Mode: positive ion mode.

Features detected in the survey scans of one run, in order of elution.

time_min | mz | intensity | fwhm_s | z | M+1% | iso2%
15.89 | 658.630 | 3.4e1 | 7 | - | - | -
15.89 | 480.466 | 1.3e1 | 3 | - | - | -
15.90 | 672.649 | 2.6e1 | 11 | - | - | -
15.90 | 542.572 | 2.4e1 | 5 | - | - | -
15.90 | 100.014 | 2.2e1 | 3 | - | - | -
15.90 | 714.692 | 1.9e1 | 4 | - | - | -
15.90 | 521.488 | 1.3e1 | 6 | - | - | -
15.90 | 691.704 | 1.3e1 | 4 | - | - | -
15.90 | 137.971 | 8.1e0 | 6 | - | - | -
15.91 | 610.635 | 4.5e1 | 6 | - | - | -
15.91 | 339.357 | 2.0e1 | 6 | - | - | -
15.91 | 668.596 | 1.4e1 | 10 | - | - | -
15.91 | 241.896 | 1.4e1 | 4 | - | - | -
15.91 | 136.024 | 9.4e0 | 4 | - | - | -
15.91 | 588.557 | 3.7e1 | 8 | - | - | -
15.91 | 565.561 | 3.5e1 | 19 | - | - | -
15.91 | 558.511 | 2.7e1 | 9 | - | - | -
15.91 | 583.607 | 2.3e1 | 3 | - | - | -
15.91 | 142.998 | 2.3e1 | 7 | - | - | -
15.91 | 453.789 | 1.6e1 | 5 | - | - | -
15.91 | 675.688 | 1.4e1 | 4 | - | - | -
15.92 | 630.610 | 3.9e1 | 16 | - | - | -
15.92 | 574.544 | 3.4e1 | 6 | - | - | -
15.92 | 114.017 | 1.0e1 | 10 | - | - | -
15.92 | 469.457 | 8.1e0 | 7 | - | - | -
15.93 | 141.002 | 3.8e1 | 5 | - | - | -
15.93 | 758.757 | 8.1e0 | 7 | - | - | -
15.93 | 683.638 | 7.1e0 | 3 | - | - | -
15.94 | 582.602 | 4.3e1 | 8 | - | - | -
15.94 | 638.667 | 3.9e1 | 15 | - | - | -
15.94 | 355.291 | 8.1e0 | 7 | - | - | -
15.95 | 602.575 | 4.5e1 | 22 | - | - | -
15.95 | 536.531 | 4.4e1 | 13 | - | - | -
15.95 | 596.618 | 4.1e1 | 3 | - | - | -
15.95 | 534.507 | 3.7e1 | 5 | - | - | -
15.95 | 607.608 | 3.1e1 | 7 | - | - | -
15.95 | 512.519 | 2.7e1 | 6 | - | - | -
15.95 | 102.129 | 2.5e1 | 8 | - | - | -
15.95 | 105.957 | 1.1e1 | 15 | - | - | -
15.96 | 624.647 | 3.7e1 | 4 | - | - | -
15.96 | 616.595 | 3.6e1 | 5 | - | - | -
15.96 | 674.664 | 3.2e1 | 9 | - | - | -
15.96 | 285.310 | 2.9e1 | 5 | - | - | -
15.96 | 245.893 | 2.3e1 | 5 | - | - | -
15.96 | 715.214 | 2.0e1 | 6 | - | - | -
15.96 | 641.568 | 1.5e1 | 5 | - | - | -
15.96 | 507.483 | 1.3e1 | 5 | - | - | -
15.96 | 183.972 | 1.3e1 | 4 | - | - | -
15.96 | 407.338 | 8.1e0 | 5 | - | - | -
15.97 | 562.546 | 4.7e1 | 14 | - | - | -
15.97 | 670.631 | 1.4e1 | 3 | - | - | -
15.97 | 101.014 | 1.3e1 | 5 | - | - | -
15.97 | 136.031 | 1.2e1 | 4 | - | - | -
15.97 | 113.969 | 9.1e0 | 10 | - | - | -
15.97 | 662.679 | 3.2e1 | 5 | - | - | -
15.97 | 575.545 | 2.3e1 | 5 | - | - | -
15.97 | 706.722 | 2.1e1 | 6 | - | - | -
15.97 | 124.087 | 1.3e1 | 4 | - | - | -
15.97 | 100.965 | 1.0e1 | 3 | - | - | -
15.98 | 567.581 | 4.1e1 | 26 | - | - | -
15.98 | 644.624 | 3.7e1 | 10 | - | - | -
15.98 | 496.503 | 3.2e1 | 9 | - | - | -
15.98 | 663.660 | 2.7e1 | 4 | - | - | -
15.98 | 927.261 | 2.4e1 | 5 | - | - | -
15.98 | 671.653 | 1.6e1 | 5 | - | - | -
15.98 | 691.634 | 9.8e0 | 6 | - | - | -
15.99 | 635.654 | 3.4e1 | 8 | - | - | -
15.99 | 157.087 | 1.4e1 | 4 | - | - | -
15.99 | 487.363 | 6.1e0 | 6 | - | - | -
16.00 | 636.643 | 4.8e1 | 6 | - | - | -
16.00 | 664.680 | 3.3e1 | 8 | - | - | -
16.00 | 607.596 | 3.1e1 | 4 | - | - | -
16.00 | 113.018 | 2.8e1 | 10 | - | - | -
16.00 | 642.609 | 2.6e1 | 4 | - | - | -
16.00 | 508.498 | 2.4e1 | 6 | - | - | -
16.00 | 704.714 | 2.2e1 | 5 | - | - | -
16.00 | 145.958 | 1.8e1 | 6 | - | - | -
16.00 | 486.514 | 1.6e1 | 7 | - | - | -
16.01 | 604.595 | 4.8e1 | 6 | - | - | -
16.01 | 536.525 | 4.4e1 | 4 | - | - | -
16.01 | 646.639 | 3.9e1 | 8 | - | - | -
16.01 | 684.650 | 1.7e1 | 3 | - | - | -
16.01 | 530.491 | 1.6e1 | 3 | - | - | -
16.01 | 137.970 | 1.0e1 | 7 | - | - | -
16.01 | 683.625 | 9.1e0 | 5 | - | - | -
16.01 | 526.419 | 7.2e0 | 7 | - | - | -
16.02 | 182.968 | 4.6e1 | 5 | - | - | -
16.02 | 110.022 | 2.7e1 | 39 | - | - | -
16.02 | 570.601 | 2.1e1 | 3 | - | - | -
16.02 | 391.298 | 1.5e1 | 10 | - | - | -
16.02 | 443.337 | 1.2e1 | 5 | - | - | -
16.02 | 293.293 | 2.2e1 | 3 | - | - | -
16.02 | 583.604 | 2.0e1 | 5 | - | - | -
16.02 | 928.236 | 1.8e1 | 4 | - | - | -
16.02 | 533.495 | 1.6e1 | 8 | - | - | -
16.02 | 470.463 | 1.6e1 | 5 | - | - | -
16.02 | 813.187 | 9.1e0 | 11 | - | - | -
16.02 | 247.885 | 5.1e0 | 3 | - | - | -
16.03 | 610.633 | 4.5e1 | 13 | - | - | -
16.03 | 602.572 | 4.1e1 | 5 | - | - | -
